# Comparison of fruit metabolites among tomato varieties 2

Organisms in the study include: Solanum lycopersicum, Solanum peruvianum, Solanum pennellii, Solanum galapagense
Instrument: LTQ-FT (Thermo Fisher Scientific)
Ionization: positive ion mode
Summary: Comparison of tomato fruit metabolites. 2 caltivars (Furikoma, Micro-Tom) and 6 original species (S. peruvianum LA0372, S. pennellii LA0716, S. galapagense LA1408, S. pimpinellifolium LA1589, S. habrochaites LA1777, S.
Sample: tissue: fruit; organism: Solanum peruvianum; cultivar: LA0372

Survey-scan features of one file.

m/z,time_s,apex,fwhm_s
359.048,1651,1.0e4,14
380.036,1651,8.2e3,54
143.118,1653,9.0e3,22
217.040,1653,6.0e3,18
224.185,1657,1.5e4,25
266.232,1659,3.1e4,30
811.376,1661,5.5e3,15
181.086,1663,5.2e4,7
222.112,1663,2.5e4,7
239.212,1663,1.2e4,21
359.748,1663,1.1e4,42
269.812,1663,9.1e3,34
1118.685,1663,6.2e3,21
469.353,1664,3.0e4,106
239.207,1664,3.6e3,12
308.000,1666,1.3e4,13
610.210,1666,8.2e3,19
377.035,1666,6.1e3,11
1119.686,1668,6.4e3,14
266.232,1672,3.1e4,12
541.280,1672,2.8e4,98
324.207,1672,6.5e3,18
378.045,1672,4.3e3,16
811.441,1672,3.7e3,12
539.624,1674,1.3e4,16
541.615,1674,8.7e3,12
142.098,1676,4.5e4,8
198.185,1676,1.3e4,77
199.029,1676,1.1e4,62
612.207,1676,8.8e3,28
269.810,1676,8.4e3,35
249.206,1678,2.6e4,25
224.185,1678,1.4e4,16
143.118,1678,1.1e4,72
539.602,1678,9.8e3,20
294.264,1680,1.0e4,94
380.042,1684,6.3e3,42
142.097,1686,4.3e4,8
539.616,1686,1.0e4,18
269.813,1686,9.3e3,40
470.356,1688,1.0e4,39
142.097,1690,5.2e4,30
207.159,1690,1.3e4,68
539.632,1690,1.0e4,8
143.060,1690,7.4e3,32
359.744,1692,1.0e4,16
266.232,1696,3.2e4,12
239.212,1696,1.3e4,67
478.337,1698,3.7e4,6
625.274,1698,8.0e3,30
381.035,1700,2.1e4,159
470.357,1702,1.0e4,14
199.029,1702,7.9e3,49
215.849,1702,7.7e3,38
235.218,1702,3.1e3,14
812.415,1704,9.3e3,22
236.186,1706,4.3e3,22
818.410,1708,1.7e4,163
541.615,1708,8.6e3,20
266.232,1710,3.1e4,28
224.186,1710,1.2e4,26
810.876,1714,1.1e4,105
198.185,1716,1.2e4,50
142.098,1718,3.8e4,12
249.206,1720,3.0e4,39
551.852,1720,7.4e3,39
1125.682,1723,1.2e4,12
380.036,1723,8.1e3,37
1102.661,1723,6.2e3,19
236.184,1725,4.6e4,10
224.186,1727,1.3e4,25
142.097,1729,5.0e4,37
308.000,1731,1.6e4,137
236.177,1731,4.8e3,17
198.185,1733,1.1e4,25
377.045,1733,3.8e3,23
380.041,1735,5.7e3,62
359.749,1737,1.1e4,65
266.232,1739,2.8e4,15
378.044,1739,6.5e3,35
143.060,1739,5.9e3,29
359.741,1741,1.0e4,27
142.098,1743,4.6e4,10
391.284,1743,8.8e3,92
195.088,1743,8.0e3,117
811.376,1743,4.6e3,31
266.232,1747,3.1e4,29
541.273,1747,6.8e3,21
224.186,1749,1.5e4,19
249.206,1751,2.8e4,8
1120.726,1751,9.4e3,29
380.036,1751,7.2e3,23
1118.686,1758,7.0e3,19
546.277,1758,6.3e3,20
379.031,1758,5.5e3,12
236.184,1762,5.3e4,34
198.185,1762,1.2e4,27
470.356,1762,1.2e4,140
142.097,1768,4.5e4,18
359.748,1768,9.1e3,27
612.207,1772,9.8e3,20
199.029,1772,6.8e3,25
266.232,1778,2.9e4,19
377.045,1778,4.9e3,32
541.280,1779,2.7e4,91
382.029,1779,1.5e4,243
343.053,1781,2.8e4,11
611.276,1781,7.4e3,14
380.036,1783,7.9e3,68
142.097,1785,4.6e4,14
359.743,1785,9.3e3,12
198.185,1785,9.3e3,22
269.811,1785,9.1e3,36
143.118,1789,1.2e4,14
551.351,1789,9.0e3,26
1119.688,1789,6.8e3,40
811.380,1789,5.7e3,15
359.752,1792,8.1e3,12
378.045,1792,5.3e3,44
625.254,1796,4.2e4,10
142.097,1798,4.6e4,30
539.616,1798,1.3e4,32
541.615,1800,9.3e3,73
612.207,1800,5.2e3,16
818.912,1801,1.5e4,47
1495.763,1801,9.6e3,16
541.615,1803,7.6e3,40
236.114,1805,6.5e3,23
1123.634,1805,5.8e3,18
1125.681,1807,9.0e3,78
236.178,1807,4.7e3,18
269.807,1809,7.2e3,22
239.212,1811,1.2e4,115
378.043,1811,8.1e3,100
195.088,1811,7.1e3,59
607.264,1813,1.7e4,122
308.000,1813,1.4e4,32
143.118,1813,1.1e4,36
269.813,1813,9.0e3,24
143.101,1815,4.7e3,26
266.232,1817,3.2e4,46
249.206,1817,2.8e4,48
1101.661,1817,8.5e3,18
1124.640,1817,7.0e3,10
378.045,1817,4.9e3,10
541.280,1819,2.4e4,21
610.273,1821,2.8e4,304
271.188,1821,6.6e3,25
143.060,1825,7.0e3,35
609.298,1827,8.4e3,36
539.631,1827,8.3e3,8
311.995,1829,4.3e3,20
381.035,1831,1.6e4,11
359.748,1833,1.0e4,57
249.206,1835,2.6e4,17
269.809,1835,1.0e4,42
810.932,1835,6.3e3,13
546.277,1837,9.6e3,34
142.097,1842,4.4e4,43
266.232,1842,3.1e4,17
308.000,1842,2.0e4,211
324.207,1842,6.1e3,17
235.177,1844,1.9e4,13
142.098,1846,3.5e4,17
224.186,1846,1.4e4,113
716.520,1846,5.7e3,30
236.184,1848,3.8e4,13
539.625,1848,9.5e3,19
343.295,1850,2.7e4,9
545.943,1850,9.6e3,27
541.280,1852,2.5e4,36
249.206,1852,2.4e4,17
551.351,1852,1.1e4,58
380.042,1852,5.2e3,13
1104.702,1856,6.7e3,19
539.616,1859,1.1e4,27
1101.659,1859,8.4e3,30
266.232,1863,3.1e4,17
298.274,1865,2.5e4,10
249.206,1865,2.4e4,8
812.417,1865,1.0e4,40
142.097,1867,3.8e4,15
391.284,1867,8.5e3,73
215.849,1867,8.1e3,29
266.236,1867,4.9e3,21
541.281,1869,2.8e4,31
435.250,1871,1.2e4,36
469.347,1871,6.5e3,27
249.206,1873,2.8e4,15
612.207,1873,8.0e3,25
769.399,1875,1.5e4,25
198.185,1875,1.3e4,98
266.232,1879,3.0e4,12
249.206,1881,2.8e4,8
546.278,1881,9.8e3,25
1123.641,1881,5.0e3,10
1101.661,1884,7.3e3,20
541.613,1886,9.7e3,42
818.913,1890,1.6e4,18
1124.641,1890,7.9e3,33
143.101,1890,4.6e3,12
239.212,1892,1.3e4,61
380.041,1892,7.7e3,63
382.029,1893,1.4e4,35
294.264,1893,7.4e3,52
377.034,1893,5.3e3,14
612.207,1896,6.2e3,23
378.045,1896,5.5e3,54
435.250,1898,8.5e3,33
810.933,1898,6.7e3,25
381.035,1900,2.1e4,67
215.848,1900,8.8e3,15
143.060,1902,6.8e3,44
811.379,1904,4.5e3,31
142.097,1906,3.8e4,13
249.206,1906,2.7e4,44
539.614,1908,9.7e3,25
236.177,1908,4.1e3,32
539.619,1911,9.7e3,55
609.290,1913,2.3e4,17
1120.725,1915,8.7e3,103
551.350,1917,9.0e3,21
376.041,1919,2.6e4,475
207.159,1921,7.9e3,53
324.207,1921,6.9e3,69
267.236,1923,4.2e3,25
359.746,1925,1.1e4,42
250.209,1925,6.0e3,15
224.186,1929,1.2e4,82
812.417,1936,1.3e4,76
1118.686,1936,6.8e3,32
546.278,1938,1.1e4,32
143.060,1938,7.1e3,19
380.042,1938,6.0e3,40
309.997,1940,1.7e4,376
541.615,1940,1.5e4,30
224.181,1940,4.7e3,19
142.098,1942,2.7e4,9
539.622,1942,1.2e4,42
625.275,1942,7.7e3,25
612.206,1942,6.1e3,19
266.232,1944,3.0e4,55
1101.660,1947,9.6e3,48
198.185,1949,1.5e4,46
359.747,1953,9.7e3,42
143.118,1953,9.2e3,8
609.290,1957,2.5e4,45
469.347,1957,7.7e3,20
1124.643,1957,5.5e3,31
266.229,1957,4.6e3,21
142.097,1959,3.9e4,78
717.526,1959,7.2e3,39
359.750,1963,8.5e3,28
198.185,1965,9.9e3,57
1495.765,1965,9.2e3,18
143.118,1965,8.2e3,20
1118.681,1965,6.2e3,31
811.374,1965,4.7e3,14
228.196,1967,3.2e4,8
540.955,1967,6.2e3,49
249.206,1969,2.8e4,39
207.159,1969,9.5e3,14
236.177,1969,4.4e3,29
539.626,1971,1.1e4,10
608.266,1971,6.5e3,28
625.275,1973,7.3e3,22
376.045,1975,7.7e3,120
612.288,1975,4.7e3,14
381.035,1977,2.1e4,56
810.878,1977,1.1e4,137
541.615,1977,7.8e3,18
470.357,1981,1.2e4,12
269.813,1981,9.1e3,20
539.610,1983,9.9e3,38
551.351,1985,1.1e4,22
545.943,1985,1.1e4,26
391.284,1985,7.6e3,51
269.809,1987,8.2e3,49
249.206,1989,2.5e4,12
381.035,1989,1.9e4,22
235.176,1989,7.7e3,22
546.277,1991,7.9e3,32
309.997,1995,1.5e4,28
382.029,1997,1.4e4,116
294.264,1997,8.2e3,78
469.346,1997,6.1e3,13
311.995,1997,6.1e3,17
239.212,1999,1.4e4,27
378.045,1999,5.5e3,24
1120.727,2003,8.4e3,37
819.413,2003,7.2e3,25
207.159,2003,6.7e3,37
539.618,2006,1.3e4,45
249.206,2007,3.4e4,19
224.186,2007,9.9e3,43
300.289,2009,1.9e4,8
380.036,2009,7.2e3,23
612.208,2014,5.7e3,29
1101.659,2016,8.7e3,37
215.849,2016,7.8e3,23
1118.686,2016,6.1e3,27
1123.636,2018,8.8e3,25
280.248,2020,1.1e4,17
142.097,2022,3.8e4,17
415.448,2022,8.8e3,19
716.502,2022,5.8e3,13
469.353,2024,3.6e4,381
381.035,2024,1.9e4,27
541.614,2024,1.1e4,21
143.060,2026,7.6e3,25
309.997,2030,1.5e4,33
324.207,2030,6.4e3,49
378.042,2032,7.1e3,206
378.039,2034,2.9e4,643
198.185,2034,9.3e3,8
570.325,2034,7.2e3,25
294.264,2037,4.0e4,8
545.943,2037,1.5e4,13
382.029,2037,1.4e4,28
541.616,2037,7.9e3,13
271.188,2038,4.1e4,8
250.209,2038,2.8e4,8
404.205,2040,2.6e4,7
266.229,2040,1.4e4,11
625.275,2042,6.8e3,39
142.097,2044,3.8e4,21
539.612,2044,1.1e4,33
235.176,2044,8.4e3,53
810.935,2044,8.3e3,19
790.379,2046,4.0e4,9
995.453,2046,3.0e4,12
287.162,2046,1.8e4,19
810.377,2046,1.4e4,83
811.309,2046,1.3e4,10
425.136,2046,9.3e3,9
376.045,2046,9.0e3,30
762.210,2047,3.5e4,14
764.208,2047,3.1e4,12
142.098,2047,2.4e4,12
546.278,2047,1.1e4,24
215.848,2049,7.7e3,20
1101.660,2051,6.3e3,14
280.248,2052,3.3e4,24
309.998,2054,1.4e4,24
143.118,2054,1.0e4,53
359.750,2054,9.7e3,63
1103.699,2056,1.5e4,194
539.628,2056,1.1e4,39
541.281,2058,3.2e4,191
142.097,2059,3.0e4,17
609.298,2059,1.2e4,12
380.042,2059,7.6e3,45
253.081,2061,2.7e4,5
1123.638,2061,1.2e4,44
610.294,2064,9.7e3,29
239.212,2069,1.4e4,17
470.357,2071,1.8e4,33
1102.663,2071,8.9e3,36
142.097,2073,3.1e4,5
250.209,2074,1.0e4,14
665.352,2081,1.6e4,7
239.212,2083,1.2e4,17
224.185,2085,9.5e3,7
381.035,2087,2.2e4,112
309.997,2087,1.7e4,45
311.995,2087,8.7e3,8
378.045,2089,5.5e3,24
609.298,2090,9.5e3,37
142.097,2092,2.9e4,22
378.027,2092,1.9e4,9
266.235,2092,5.6e3,13
391.284,2092,5.6e3,13
812.417,2094,1.0e4,64
608.267,2094,7.9e3,15
541.281,2098,3.5e4,129
541.614,2098,1.3e4,19
142.097,2100,3.1e4,13
811.383,2100,5.8e3,25
269.810,2102,1.1e4,64
311.995,2104,5.8e3,19
236.178,2104,4.3e3,17
380.041,2106,7.3e3,25
271.188,2107,1.4e4,21
239.212,2107,1.1e4,25
1101.660,2107,1.1e4,48
1495.760,2107,9.6e3,43
609.307,2107,3.2e3,10
469.347,2109,9.4e3,13
269.813,2109,9.3e3,46
266.230,2109,8.6e3,40
359.751,2111,1.1e4,29
249.206,2113,5.2e4,14
377.045,2113,6.5e3,23
142.097,2115,2.8e4,17
143.118,2115,1.2e4,42
215.849,2115,1.1e4,23
379.042,2117,6.9e3,16
541.615,2119,1.3e4,39
551.351,2123,1.3e4,29
1124.643,2123,8.3e3,33
